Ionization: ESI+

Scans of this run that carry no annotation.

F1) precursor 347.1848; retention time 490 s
(81.0700, 20) | (93.0699, 23) | (95.0852, 19) | (105.0698, 23) | (107.0853, 23) | (119.0855, 23) | (121.0282, 51) | (133.1012, 24) | (135.0802, 18) | (143.0851, 18) | (145.1006, 20) | (157.1009, 26) | (159.1165, 21) | (171.1162, 18) | (255.1368, 17) | (255.1749, 20) | (269.1530, 27) | (283.1682, 35) | (301.1784, 23) | (311.1633, 25) | (329.1737, 53) | (347.1842, 100)

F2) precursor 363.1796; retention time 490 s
(93.0697, 26) | (95.0854, 26) | (107.0854, 28) | (109.0646, 28) | (119.0852, 27) | (145.1006, 26) | (149.0960, 28) | (157.1011, 27) | (173.0959, 26) | (222.9811, 36) | (257.1534, 26) | (271.1684, 27) | (285.1477, 32) | (299.1632, 54) | (303.8966, 55) | (317.1739, 53) | (331.1530, 28) | (344.2401, 28) | (344.7415, 45) | (345.1687, 56) | (345.2091, 30) | (363.1779, 100)

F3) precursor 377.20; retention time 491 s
(93.0696, 50) | (95.0854, 44) | (107.0855, 61) | (109.0645, 64) | (119.0851, 64) | (121.0644, 54) | (121.1009, 46) | (123.0802, 51) | (133.1011, 46) | (135.0806, 46) | (137.0959, 47) | (145.1011, 66) | (149.0955, 47) | (159.1163, 57) | (161.0959, 44) | (183.1165, 50) | (299.1632, 68) | (313.1788, 67) | (331.1900, 48) | (341.1729, 59) | (345.1686, 69) | (359.1855, 100)

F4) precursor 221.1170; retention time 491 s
(91.0539, 18) | (95.0852, 22) | (105.0697, 37) | (119.0854, 55) | (127.0752, 20) | (133.0646, 25) | (133.1009, 50) | (137.0595, 28) | (147.0800, 30) | (147.1166, 58) | (157.1013, 21) | (161.0592, 19) | (161.0958, 87) | (161.1322, 35) | (175.1115, 100) | (175.1475, 31) | (179.1060, 28) | (189.0905, 25) | (193.1220, 21) | (203.1060, 51) | (203.1431, 32) | (221.1161, 91)

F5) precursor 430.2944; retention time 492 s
(81.0335, 13) | (81.0573, 7) | (81.0698, 10) | (91.0540, 8) | (93.0697, 14) | (94.0650, 7) | (95.0489, 18) | (95.0853, 7) | (96.0806, 99) | (107.0853, 12) | (109.0646, 19) | (109.1010, 10) | (112.0754, 90) | (119.0853, 10) | (121.0646, 11) | (121.1009, 10) | (124.0754, 11) | (126.0911, 9) | (133.1009, 8) | (145.1009, 8) | (147.1165, 7) | (430.2939, 100)

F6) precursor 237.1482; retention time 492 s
(83.0491, 20) | (95.0853, 23) | (107.0854, 33) | (109.1010, 21) | (111.1167, 31) | (119.0853, 20) | (121.1009, 28) | (131.0854, 20) | (133.1008, 21) | (135.0802, 23) | (149.0960, 22) | (149.1322, 30) | (159.1166, 34) | (173.1322, 24) | (177.0908, 33) | (177.1270, 46) | (179.1063, 55) | (191.1426, 71) | (195.1376, 37) | (205.1219, 22) | (219.1375, 81) | (237.1476, 100)

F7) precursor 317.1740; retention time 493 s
(81.0699, 17) | (105.0698, 13) | (107.0853, 15) | (119.0854, 19) | (133.1012, 17) | (143.0855, 13) | (157.1008, 17) | (159.1167, 13) | (161.0958, 29) | (169.1013, 13) | (173.0956, 15) | (187.1114, 13) | (197.0961, 14) | (211.1115, 13) | (225.1275, 14) | (239.1425, 16) | (253.1587, 15) | (257.1526, 23) | (271.1688, 30) | (299.1632, 43) | (299.1990, 15) | (317.1733, 100)

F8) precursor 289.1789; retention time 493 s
(109.0648, 19) | (119.0854, 21) | (133.1009, 25) | (145.1009, 28) | (151.0753, 40) | (157.1013, 20) | (159.1165, 24) | (171.1164, 21) | (173.0959, 23) | (183.1167, 18) | (185.1322, 20) | (187.1108, 22) | (211.1474, 17) | (215.1061, 29) | (229.1216, 22) | (229.1582, 31) | (231.1375, 17) | (243.1374, 21) | (243.1739, 21) | (271.1333, 19) | (271.1689, 99) | (289.1790, 100)

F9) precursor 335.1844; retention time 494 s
(95.0854, 19) | (105.0697, 20) | (107.0854, 26) | (109.0646, 22) | (119.0854, 23) | (121.1010, 22) | (133.1010, 20) | (135.0804, 20) | (145.1007, 19) | (157.1005, 19) | (175.1112, 19) | (187.1110, 19) | (215.1426, 19) | (257.1528, 31) | (271.1685, 30) | (285.1478, 22) | (289.1791, 22) | (299.1632, 27) | (303.1581, 58) | (317.1738, 43) | (317.2107, 21) | (335.1837, 100)

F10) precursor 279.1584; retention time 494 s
(81.0699, 22) | (95.0852, 24) | (97.0647, 28) | (107.0855, 27) | (133.1009, 22) | (145.1011, 29) | (149.0232, 27) | (159.0801, 28) | (159.1163, 30) | (173.0959, 24) | (173.1322, 31) | (187.1114, 40) | (201.1271, 32) | (205.1221, 30) | (215.1427, 26) | (219.1017, 23) | (219.1375, 41) | (233.1531, 48) | (247.1319, 31) | (261.1472, 73) | (261.2058, 27) | (279.1593, 100)

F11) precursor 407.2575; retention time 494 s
(81.0700, 13) | (93.0697, 16) | (95.0491, 24) | (105.0697, 22) | (107.0854, 19) | (109.0647, 12) | (119.0853, 22) | (121.0647, 11) | (121.1009, 12) | (131.0853, 12) | (133.1009, 12) | (143.0853, 14) | (145.1010, 24) | (147.0800, 12) | (151.0753, 14) | (157.1012, 16) | (159.1164, 16) | (161.0962, 12) | (165.0907, 15) | (171.1162, 16) | (199.1115, 17) | (407.2556, 100)

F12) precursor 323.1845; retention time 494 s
(93.0696, 35) | (95.0854, 46) | (105.0696, 45) | (107.0855, 42) | (109.0646, 44) | (119.0854, 50) | (121.1009, 37) | (133.1010, 35) | (147.0801, 36) | (157.1008, 45) | (159.1166, 42) | (161.0958, 35) | (171.1164, 37) | (175.1114, 42) | (185.1324, 35) | (187.1112, 38) | (189.1271, 37) | (245.1530, 53) | (259.1692, 42) | (287.1636, 50) | (305.1732, 100) | (323.1840, 65)

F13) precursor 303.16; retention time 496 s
(81.0698, 15) | (107.0854, 16) | (111.0438, 15) | (119.0853, 16) | (133.1008, 20) | (143.0850, 15) | (147.0802, 17) | (157.1009, 22) | (159.1165, 19) | (161.0957, 15) | (171.1167, 15) | (183.1169, 18) | (197.1320, 18) | (211.1116, 16) | (225.1268, 15) | (239.1428, 15) | (243.1374, 27) | (257.1532, 27) | (267.1733, 15) | (285.1480, 35) | (285.1843, 39) | (303.1577, 100)

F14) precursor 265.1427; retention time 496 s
(105.0697, 29) | (107.0853, 21) | (119.0853, 27) | (131.0853, 20) | (135.0803, 24) | (145.1009, 38) | (147.0801, 21) | (149.0960, 31) | (159.1165, 37) | (163.1114, 23) | (173.0958, 37) | (187.1113, 35) | (191.1062, 49) | (205.0850, 27) | (205.1218, 73) | (207.1011, 24) | (219.1382, 33) | (233.0807, 34) | (233.1167, 100) | (247.1322, 37) | (247.1692, 20) | (265.1429, 66)

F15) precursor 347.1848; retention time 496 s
(81.0700, 15) | (95.0855, 16) | (101.0597, 14) | (105.0698, 15) | (107.0854, 19) | (131.0851, 15) | (133.1013, 15) | (135.0801, 18) | (145.1012, 17) | (157.1011, 16) | (171.1167, 18) | (227.1429, 14) | (241.1584, 14) | (269.1529, 21) | (283.1686, 23) | (287.1635, 24) | (301.1787, 21) | (311.1633, 18) | (315.1580, 13) | (329.1743, 41) | (329.2108, 18) | (347.1840, 100)

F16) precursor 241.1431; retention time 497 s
(93.0697, 15) | (95.0854, 16) | (107.0853, 31) | (109.1009, 10) | (119.0854, 19) | (121.1010, 100) | (123.0802, 17) | (125.0959, 34) | (133.1008, 11) | (135.1165, 93) | (145.1010, 17) | (149.0958, 10) | (159.1166, 15) | (163.1115, 50) | (165.0908, 12) | (167.0701, 11) | (177.1271, 24) | (181.0860, 11) | (181.1220, 38) | (205.1220, 49) | (223.1324, 45) | (241.1422, 57)

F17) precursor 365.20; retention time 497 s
(81.0700, 55) | (93.0698, 58) | (95.0490, 46) | (95.0853, 44) | (105.0700, 42) | (107.0851, 45) | (109.0645, 51) | (119.0854, 71) | (133.1009, 52) | (135.0802, 48) | (145.1008, 49) | (157.1006, 50) | (159.1170, 52) | (171.1163, 49) | (173.0957, 52) | (213.1269, 46) | (287.1637, 50) | (301.1788, 63) | (319.1894, 45) | (329.1740, 46) | (333.1685, 54) | (347.1849, 100)

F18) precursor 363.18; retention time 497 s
(81.0697, 20) | (85.0647, 19) | (95.0853, 19) | (105.0697, 24) | (107.0856, 20) | (109.0645, 19) | (119.0852, 22) | (121.1011, 21) | (123.0800, 20) | (133.1008, 25) | (145.1008, 25) | (159.1168, 19) | (171.1166, 18) | (175.1115, 20) | (285.1485, 25) | (299.1635, 32) | (317.1739, 20) | (327.1581, 18) | (331.1525, 25) | (345.1686, 27) | (345.2058, 22) | (363.1777, 100)

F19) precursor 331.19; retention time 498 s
(81.0700, 14) | (93.0698, 13) | (95.0854, 12) | (107.0855, 17) | (109.0648, 13) | (119.0854, 18) | (131.0852, 14) | (133.1009, 13) | (145.1011, 14) | (157.1014, 15) | (159.1166, 13) | (171.1165, 15) | (197.1320, 14) | (229.1220, 12) | (253.1587, 12) | (267.1743, 17) | (271.1682, 18) | (285.1843, 19) | (295.1682, 14) | (313.1425, 16) | (313.1788, 43) | (331.1888, 100)

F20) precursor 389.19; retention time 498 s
(81.0698, 13) | (93.0696, 14) | (95.0490, 17) | (95.0854, 10) | (105.0696, 14) | (107.0854, 19) | (109.1011, 13) | (119.0852, 13) | (121.0644, 15) | (121.1008, 16) | (123.0802, 12) | (133.1009, 17) | (135.0803, 13) | (145.1010, 13) | (149.0961, 14) | (161.0961, 15) | (171.1165, 12) | (311.1619, 10) | (325.1792, 12) | (343.1909, 13) | (371.1848, 26) | (389.1937, 100)

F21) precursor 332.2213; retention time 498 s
(85.0648, 100) | (109.0645, 2) | (119.0854, 2) | (132.0441, 9) | (145.1012, 2) | (186.1487, 3) | (205.1228, 2) | (230.1534, 15) | (231.1376, 2) | (248.1640, 62) | (251.0825, 2) | (265.1429, 3) | (283.1072, 5) | (286.1826, 3) | (314.1783, 2) | (314.2110, 7) | (315.1590, 3) | (332.2214, 96)

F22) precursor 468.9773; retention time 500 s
(105.0696, 1) | (107.0853, 1) | (131.0490, 1) | (134.0360, 1) | (146.0722, 1) | (168.0051, 2) | (169.0129, 14) | (174.0672, 28) | (175.0751, 10) | (186.0157, 2) | (208.0365, 1) | (209.0445, 1) | (300.9710, 1) | (324.0622, 1) | (326.9503, 2) | (327.0495, 1) | (341.0644, 1) | (342.0746, 1) | (468.9770, 100)

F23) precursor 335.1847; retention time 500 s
(105.0697, 26) | (107.0854, 24) | (109.0646, 26) | (109.1011, 23) | (119.0854, 30) | (121.1011, 26) | (131.0853, 22) | (133.1011, 24) | (145.1011, 29) | (157.1007, 24) | (159.1165, 32) | (161.0957, 27) | (171.1163, 25) | (173.0958, 22) | (243.1378, 25) | (257.1534, 29) | (271.1686, 32) | (289.1787, 31) | (299.1631, 28) | (303.1586, 37) | (317.1742, 58) | (335.1839, 100)

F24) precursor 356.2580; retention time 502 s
(81.0699, 5) | (95.0854, 6) | (119.0854, 6) | (133.1008, 4) | (145.1011, 8) | (159.1170, 6) | (171.1168, 5) | (183.1165, 6) | (185.1326, 6) | (195.1157, 5) | (197.1324, 7) | (211.1479, 9) | (219.1375, 5) | (223.1487, 6) | (225.1643, 6) | (233.1539, 5) | (307.1534, 8) | (321.1686, 8) | (325.2156, 100) | (327.2314, 24) | (339.2316, 20) | (356.2580, 70)

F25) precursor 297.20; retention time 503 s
(97.0283, 10) | (123.0676, 4) | (214.1587, 12) | (229.1820, 9) | (231.1796, 10) | (237.0981, 7) | (256.2055, 3) | (258.1847, 11) | (288.1949, 100) | (288.6965, 17) | (297.2020, 4)

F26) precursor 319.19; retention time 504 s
(93.0698, 24) | (95.0855, 29) | (109.0649, 21) | (119.0853, 25) | (121.1010, 23) | (123.0801, 21) | (133.1006, 22) | (145.1010, 31) | (157.1009, 26) | (159.1163, 21) | (163.1114, 23) | (171.1165, 31) | (199.1117, 20) | (255.1735, 22) | (259.1320, 24) | (259.1685, 28) | (273.1837, 20) | (283.1686, 29) | (287.1633, 37) | (301.1429, 23) | (301.1787, 61) | (319.1895, 100)

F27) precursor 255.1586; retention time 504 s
(93.0697, 3) | (95.0853, 6) | (107.0854, 5) | (109.1011, 17) | (111.0803, 4) | (119.0854, 3) | (121.1009, 3) | (125.0957, 5) | (135.0803, 6) | (135.1165, 4) | (137.0959, 7) | (139.0751, 12) | (149.1323, 12) | (151.1479, 11) | (153.0907, 3) | (167.1427, 8) | (177.1268, 3) | (191.1428, 5) | (193.1583, 3) | (195.1376, 100) | (237.1473, 3) | (255.1591, 8)

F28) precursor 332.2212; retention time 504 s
(85.0648, 74) | (162.1276, 7) | (230.1534, 9) | (248.1641, 100) | (290.2109, 2) | (314.2107, 7) | (332.2213, 85)

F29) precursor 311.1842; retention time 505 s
(95.0853, 2) | (99.0802, 4) | (107.0488, 2) | (111.0438, 2) | (121.1009, 5) | (125.0595, 2) | (127.0750, 5) | (139.1114, 8) | (149.0958, 2) | (153.0542, 2) | (163.1115, 6) | (167.1063, 40) | (181.0492, 4) | (181.1218, 5) | (185.1169, 4) | (191.1063, 5) | (209.1168, 87) | (237.1116, 55) | (255.1219, 9) | (265.1790, 100) | (293.1737, 80) | (311.1848, 22)

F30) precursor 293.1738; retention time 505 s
(91.0540, 23) | (95.0854, 26) | (107.0853, 21) | (109.0645, 26) | (119.0852, 22) | (121.1008, 24) | (159.0803, 21) | (159.1164, 25) | (167.1064, 48) | (173.0958, 22) | (173.1321, 32) | (187.1109, 23) | (201.1271, 24) | (209.1165, 23) | (215.1423, 26) | (233.1159, 23) | (233.1526, 25) | (261.1461, 25) | (265.1790, 64) | (275.1636, 44) | (275.1994, 21) | (293.1737, 100)

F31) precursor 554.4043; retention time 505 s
(95.0854, 6) | (102.0548, 3) | (107.0853, 2) | (110.0962, 3) | (121.1009, 2) | (133.1009, 2) | (138.0910, 3) | (147.1165, 2) | (156.1017, 11) | (238.1798, 9) | (266.2109, 2) | (284.2212, 3) | (294.2055, 5) | (312.2159, 13) | (426.3353, 2) | (444.3463, 9) | (462.3569, 8) | (480.3679, 6) | (500.3726, 6) | (518.3831, 17) | (536.3935, 22) | (554.4044, 100)

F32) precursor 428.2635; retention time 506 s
(83.0491, 22) | (93.0697, 9) | (95.0490, 29) | (95.0853, 15) | (107.0852, 12) | (109.0647, 21) | (123.0802, 13) | (125.0595, 12) | (133.1011, 9) | (137.0959, 10) | (139.1115, 12) | (140.1067, 11) | (157.0857, 16) | (161.0958, 10) | (165.0908, 100) | (189.0905, 9) | (197.1168, 54) | (214.1437, 14) | (221.1165, 11) | (285.1836, 11) | (317.2103, 13) | (392.2413, 9)

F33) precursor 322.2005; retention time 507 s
(83.0491, 6) | (105.0698, 4) | (107.0855, 4) | (109.0648, 4) | (119.0853, 10) | (159.1169, 4) | (161.0956, 3) | (171.1161, 3) | (173.0956, 4) | (187.1113, 9) | (189.1266, 4) | (227.1428, 9) | (241.1583, 8) | (245.1537, 3) | (247.1321, 3) | (259.1689, 6) | (269.1532, 8) | (287.1635, 100) | (302.7127, 4) | (304.1916, 4) | (305.1736, 35) | (322.2008, 13)

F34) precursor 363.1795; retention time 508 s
(81.0700, 30) | (93.0698, 27) | (105.0698, 28) | (107.0854, 32) | (119.0853, 30) | (121.1010, 27) | (131.0854, 22) | (133.1006, 26) | (135.0804, 30) | (145.1010, 31) | (157.1010, 25) | (159.1167, 27) | (171.1166, 23) | (187.1115, 28) | (257.1532, 23) | (285.1477, 29) | (303.1585, 27) | (317.1746, 23) | (331.1532, 30) | (345.1688, 40) | (345.2060, 31) | (363.1777, 100)

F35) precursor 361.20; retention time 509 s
(83.0492, 11) | (105.0697, 12) | (107.0853, 11) | (109.0646, 13) | (109.1009, 13) | (119.0852, 12) | (121.1007, 12) | (133.1010, 14) | (135.0798, 12) | (145.1011, 13) | (147.0802, 11) | (149.0960, 11) | (175.1116, 12) | (209.1330, 11) | (269.1530, 11) | (283.1687, 15) | (297.1844, 13) | (301.1788, 13) | (325.1804, 13) | (343.1520, 13) | (343.1895, 22) | (361.1995, 100)

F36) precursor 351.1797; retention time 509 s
(93.0698, 39) | (95.0854, 47) | (107.0852, 43) | (109.0644, 35) | (119.0853, 46) | (121.0645, 35) | (121.1013, 41) | (133.1007, 41) | (145.1010, 37) | (149.0959, 42) | (157.1006, 41) | (159.1164, 38) | (161.0957, 43) | (171.1165, 36) | (175.1118, 38) | (235.1322, 100) | (273.1477, 44) | (301.1424, 36) | (319.1527, 42) | (333.1682, 53) | (333.2056, 39) | (351.1772, 89)

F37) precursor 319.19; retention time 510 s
(95.0855, 18) | (107.0854, 23) | (109.0648, 22) | (119.0853, 20) | (121.1011, 23) | (133.1013, 19) | (145.1012, 21) | (157.1009, 22) | (159.1168, 29) | (171.1165, 21) | (185.1320, 21) | (199.1117, 23) | (213.1274, 21) | (241.1586, 23) | (259.1696, 19) | (273.1481, 19) | (273.1843, 29) | (283.1687, 26) | (287.1634, 29) | (301.1428, 24) | (301.1785, 49) | (319.1895, 100)

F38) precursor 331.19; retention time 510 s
(93.0697, 17) | (95.0853, 15) | (105.0697, 15) | (107.0854, 23) | (113.0595, 98) | (119.0855, 18) | (131.0853, 16) | (133.1010, 15) | (145.1010, 22) | (149.0960, 17) | (157.1014, 16) | (171.1165, 19) | (211.1110, 15) | (211.1478, 15) | (253.1583, 15) | (267.1740, 15) | (271.1686, 20) | (285.1845, 21) | (295.1689, 17) | (313.1426, 16) | (313.1790, 44) | (331.1894, 100)

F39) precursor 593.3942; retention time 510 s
(200.1436, 1) | (214.1588, 33) | (215.1671, 1) | (216.1744, 2) | (228.1754, 3) | (229.1823, 14) | (230.1907, 2) | (242.1899, 1) | (256.2054, 10) | (324.2675, 4) | (461.3517, 12) | (464.2817, 1) | (513.3837, 3) | (515.3619, 1) | (531.3927, 4) | (575.3828, 7) | (593.3943, 100)

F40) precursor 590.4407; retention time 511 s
(81.0700, 9) | (93.0700, 13) | (95.0853, 22) | (105.0701, 9) | (107.0858, 8) | (109.1015, 10) | (119.0857, 8) | (121.1010, 14) | (123.0805, 4) | (131.0854, 7) | (133.1013, 4) | (139.1113, 6) | (147.1169, 9) | (149.0966, 7) | (182.1536, 4) | (200.1643, 26) | (230.1763, 12) | (274.2007, 46) | (412.3078, 4) | (554.4205, 34) | (572.4306, 15) | (590.4437, 100)

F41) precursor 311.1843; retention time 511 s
(95.0853, 25) | (101.0596, 35) | (107.0855, 24) | (109.0645, 24) | (119.0853, 24) | (121.1011, 23) | (129.0545, 45) | (133.1011, 21) | (135.0803, 20) | (145.1012, 25) | (149.0962, 25) | (165.1274, 24) | (177.0906, 21) | (191.1061, 29) | (209.1166, 100) | (219.1015, 28) | (237.1112, 69) | (261.1474, 25) | (265.1790, 43) | (275.1636, 21) | (279.1578, 21) | (293.1740, 56)

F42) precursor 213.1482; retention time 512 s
(79.0543, 2) | (81.0699, 4) | (83.0855, 7) | (87.0803, 6) | (88.0756, 2) | (93.0697, 3) | (97.0647, 7) | (99.0803, 47) | (107.0853, 2) | (109.0647, 8) | (111.0803, 8) | (121.1011, 3) | (127.0751, 11) | (129.0908, 5) | (135.1168, 3) | (139.0751, 4) | (141.0907, 100) | (195.1366, 4)

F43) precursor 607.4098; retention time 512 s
(81.0701, 1) | (95.0489, 1) | (135.0799, 1) | (200.1431, 1) | (214.1587, 34) | (215.1674, 2) | (216.1755, 2) | (228.1755, 3) | (229.1820, 13) | (230.1909, 1) | (256.2056, 13) | (324.2681, 4) | (461.3540, 2) | (589.4010, 9) | (607.4106, 100)

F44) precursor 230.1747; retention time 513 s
(83.0855, 4) | (87.0803, 5) | (97.0646, 8) | (99.0802, 24) | (109.0647, 8) | (111.0803, 7) | (115.0751, 5) | (125.1323, 2) | (127.0751, 10) | (129.0908, 11) | (139.0751, 3) | (141.0907, 100) | (145.0855, 2) | (153.1272, 2) | (157.0858, 2) | (195.1376, 4) | (213.1482, 92)

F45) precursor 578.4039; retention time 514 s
(81.0699, 5) | (93.0700, 4) | (95.0853, 2) | (105.0701, 4) | (107.0859, 2) | (110.0962, 9) | (112.1122, 5) | (119.0856, 5) | (128.1069, 8) | (157.1013, 4) | (175.1107, 3) | (222.1857, 6) | (240.1957, 5) | (266.2104, 11) | (284.2223, 5) | (288.2327, 2) | (306.2422, 2) | (324.2539, 4) | (524.3730, 30) | (542.3840, 30) | (560.3947, 32) | (578.4055, 100)

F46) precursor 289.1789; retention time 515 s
(107.0853, 18) | (109.0645, 20) | (113.0594, 19) | (119.0856, 20) | (145.1011, 22) | (151.0752, 83) | (157.1010, 19) | (159.1168, 21) | (171.1167, 16) | (173.0956, 17) | (185.1322, 19) | (187.1114, 18) | (211.1122, 16) | (213.1264, 17) | (229.1220, 23) | (229.1579, 24) | (231.1380, 22) | (243.1368, 20) | (243.1739, 20) | (271.1328, 21) | (271.1689, 63) | (289.1789, 100)

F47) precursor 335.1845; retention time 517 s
(95.0853, 15) | (97.0283, 45) | (107.0853, 18) | (119.0852, 17) | (123.0802, 17) | (133.1007, 16) | (135.0804, 14) | (145.1010, 15) | (149.0596, 15) | (157.1010, 15) | (161.0958, 15) | (205.1223, 20) | (215.1426, 14) | (219.1006, 14) | (233.1168, 72) | (257.1534, 16) | (299.1997, 21) | (303.1581, 34) | (317.1736, 24) | (317.2100, 19) | (318.1772, 15) | (335.1837, 100)

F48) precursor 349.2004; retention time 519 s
(81.0699, 25) | (93.0697, 25) | (95.0852, 33) | (105.0698, 27) | (107.0854, 35) | (113.0595, 31) | (119.0854, 32) | (121.1009, 25) | (133.1007, 28) | (145.1007, 28) | (157.1008, 28) | (159.1162, 36) | (161.0960, 26) | (171.1167, 33) | (173.0956, 28) | (187.1108, 26) | (257.1531, 25) | (271.1686, 30) | (285.1845, 35) | (313.1789, 35) | (331.1896, 61) | (349.2000, 100)

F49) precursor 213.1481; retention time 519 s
(81.0699, 4) | (83.0855, 8) | (93.0698, 2) | (95.0853, 2) | (99.0803, 4) | (109.0646, 5) | (111.0802, 4) | (121.1011, 2) | (127.0751, 100) | (135.1164, 3) | (139.0751, 14) | (153.1273, 2) | (167.1429, 3) | (171.1376, 4) | (195.1376, 52) | (213.1473, 15)

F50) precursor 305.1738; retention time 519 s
(105.0697, 21) | (107.0854, 27) | (109.0646, 20) | (121.1010, 21) | (135.0799, 19) | (145.1009, 21) | (157.1007, 18) | (159.1165, 25) | (161.0955, 19) | (171.1166, 20) | (175.1111, 22) | (185.1317, 21) | (203.1060, 19) | (227.1424, 21) | (245.1530, 25) | (259.1689, 34) | (269.1529, 21) | (286.1973, 20) | (286.6994, 23) | (287.1635, 55) | (287.1997, 22) | (305.1736, 100)

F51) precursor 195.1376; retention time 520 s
(81.0700, 8) | (89.0594, 9) | (93.0698, 17) | (95.0854, 10) | (107.0853, 19) | (109.0648, 9) | (109.1011, 9) | (111.0802, 19) | (121.0644, 13) | (121.1008, 17) | (127.0751, 40) | (135.0801, 29) | (135.1164, 15) | (137.0959, 7) | (139.0751, 58) | (149.0959, 21) | (149.1320, 13) | (159.1166, 7) | (167.1423, 10) | (177.0903, 14) | (177.1273, 9) | (195.1377, 100)

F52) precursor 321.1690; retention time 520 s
(93.0699, 21) | (95.0854, 22) | (107.0853, 30) | (109.1010, 22) | (119.0852, 25) | (121.1009, 25) | (133.1008, 27) | (145.1008, 23) | (159.1165, 26) | (171.1161, 22) | (173.1328, 24) | (243.1375, 26) | (257.1526, 24) | (261.1482, 28) | (275.1634, 23) | (285.1843, 27) | (289.1424, 25) | (302.2103, 43) | (302.7122, 47) | (303.1582, 46) | (303.1947, 31) | (321.1678, 100)

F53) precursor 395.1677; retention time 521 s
(81.0700, 11) | (93.0694, 9) | (95.0853, 14) | (105.0692, 10) | (107.0853, 11) | (109.0641, 9) | (109.1007, 12) | (119.0848, 9) | (121.1003, 10) | (123.0796, 9) | (133.1010, 12) | (135.0794, 8) | (145.1005, 9) | (149.0951, 9) | (159.1158, 9) | (161.0952, 8) | (173.1315, 9) | (175.1111, 8) | (187.1103, 9) | (345.1690, 8) | (357.2975, 13) | (395.1648, 100)

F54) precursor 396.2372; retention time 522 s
(83.0491, 100) | (93.0699, 21) | (95.0490, 52) | (95.0854, 35) | (107.0854, 22) | (121.1011, 32) | (123.0802, 28) | (133.1009, 12) | (137.0959, 18) | (139.1116, 42) | (140.1065, 12) | (143.0701, 12) | (156.1380, 12) | (161.0959, 13) | (163.1116, 17) | (165.0908, 94) | (179.1429, 36) | (329.1746, 16) | (347.1851, 22) | (361.2001, 23) | (378.2285, 29) | (396.2375, 25)

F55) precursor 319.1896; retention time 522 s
(81.0700, 19) | (95.0854, 22) | (107.0854, 35) | (109.1008, 26) | (119.0854, 25) | (121.1009, 22) | (133.1009, 20) | (145.1009, 29) | (157.1012, 24) | (159.1167, 28) | (171.1161, 25) | (227.1420, 19) | (255.1736, 19) | (259.1325, 21) | (259.1685, 21) | (273.1486, 19) | (273.1844, 29) | (283.1686, 21) | (287.1636, 37) | (301.1430, 21) | (301.1790, 68) | (319.1894, 100)

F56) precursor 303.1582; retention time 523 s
(83.0855, 8) | (107.0853, 10) | (111.0439, 8) | (119.0851, 9) | (125.0961, 8) | (157.1010, 10) | (161.0956, 9) | (173.0957, 9) | (175.1115, 8) | (201.0907, 16) | (202.0985, 10) | (203.1063, 23) | (225.1281, 10) | (227.1062, 14) | (243.1370, 14) | (245.1167, 54) | (257.1537, 10) | (261.1479, 15) | (285.1477, 15) | (285.1837, 12) | (294.1954, 8) | (303.1579, 100)

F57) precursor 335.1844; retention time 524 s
(81.0699, 17) | (93.0698, 16) | (107.0854, 19) | (109.0645, 17) | (109.1009, 18) | (119.0856, 18) | (133.1009, 17) | (145.1008, 18) | (157.1007, 16) | (159.1163, 17) | (161.0954, 17) | (187.1112, 17) | (243.1382, 17) | (245.1169, 16) | (257.1532, 22) | (271.1688, 16) | (275.1636, 18) | (289.1790, 17) | (303.1578, 24) | (317.1739, 37) | (317.2104, 17) | (335.1831, 100)

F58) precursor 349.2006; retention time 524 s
(81.0699, 23) | (93.0697, 23) | (95.0854, 26) | (105.0699, 30) | (107.0855, 29) | (109.1011, 26) | (119.0854, 26) | (133.1012, 23) | (135.0803, 39) | (145.1010, 26) | (159.1165, 34) | (161.0957, 23) | (171.1166, 24) | (201.1267, 25) | (229.1216, 24) | (257.1531, 23) | (271.1685, 32) | (285.1844, 46) | (313.1788, 40) | (317.1730, 23) | (331.1897, 68) | (349.1995, 100)

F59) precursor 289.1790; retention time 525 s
(107.0853, 14) | (109.0647, 14) | (119.0852, 16) | (133.1010, 18) | (145.1010, 18) | (151.0751, 31) | (159.1166, 18) | (169.1009, 16) | (171.1167, 17) | (173.0956, 16) | (185.1324, 18) | (187.1116, 21) | (189.1272, 14) | (215.1064, 16) | (229.1220, 19) | (229.1586, 23) | (243.1379, 17) | (243.1742, 19) | (271.1328, 13) | (271.1691, 45) | (280.1980, 21) | (289.1792, 100)

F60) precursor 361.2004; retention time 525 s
(93.0696, 15) | (95.0853, 21) | (105.0697, 15) | (107.0856, 18) | (119.0855, 20) | (133.1009, 23) | (135.0802, 16) | (147.0795, 16) | (149.0956, 16) | (157.1011, 19) | (159.1166, 15) | (169.1009, 15) | (171.1164, 20) | (213.1270, 15) | (283.1686, 23) | (297.1837, 16) | (301.1785, 15) | (311.1633, 16) | (329.1748, 16) | (343.1526, 17) | (343.1900, 40) | (361.1992, 100)

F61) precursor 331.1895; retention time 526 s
(81.0696, 12) | (93.0697, 12) | (95.0491, 13) | (95.0854, 15) | (105.0698, 13) | (107.0852, 19) | (109.0647, 11) | (119.0855, 16) | (131.0855, 12) | (135.0799, 18) | (145.1010, 11) | (157.1007, 12) | (159.1162, 13) | (173.0956, 13) | (183.1165, 12) | (253.1572, 12) | (267.1744, 12) | (271.1684, 20) | (285.1841, 23) | (313.1415, 14) | (313.1788, 32) | (331.1886, 100)

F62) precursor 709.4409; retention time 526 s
(145.1005, 3) | (163.1107, 3) | (180.1386, 11) | (351.7690, 3) | (639.8481, 3) | (646.0158, 3) | (673.4233, 10) | (691.4240, 13) | (709.4462, 100)

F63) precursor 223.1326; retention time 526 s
(107.0854, 8) | (109.0648, 4) | (119.0854, 5) | (121.0646, 4) | (121.1010, 9) | (131.0855, 3) | (135.0800, 5) | (135.1164, 6) | (139.0750, 4) | (145.1010, 8) | (149.0958, 24) | (159.1167, 4) | (163.0753, 4) | (163.1115, 21) | (165.0914, 3) | (167.0710, 3) | (173.0961, 7) | (176.0830, 4) | (177.1269, 5) | (191.1063, 100) | (205.1221, 8) | (223.1324, 55)
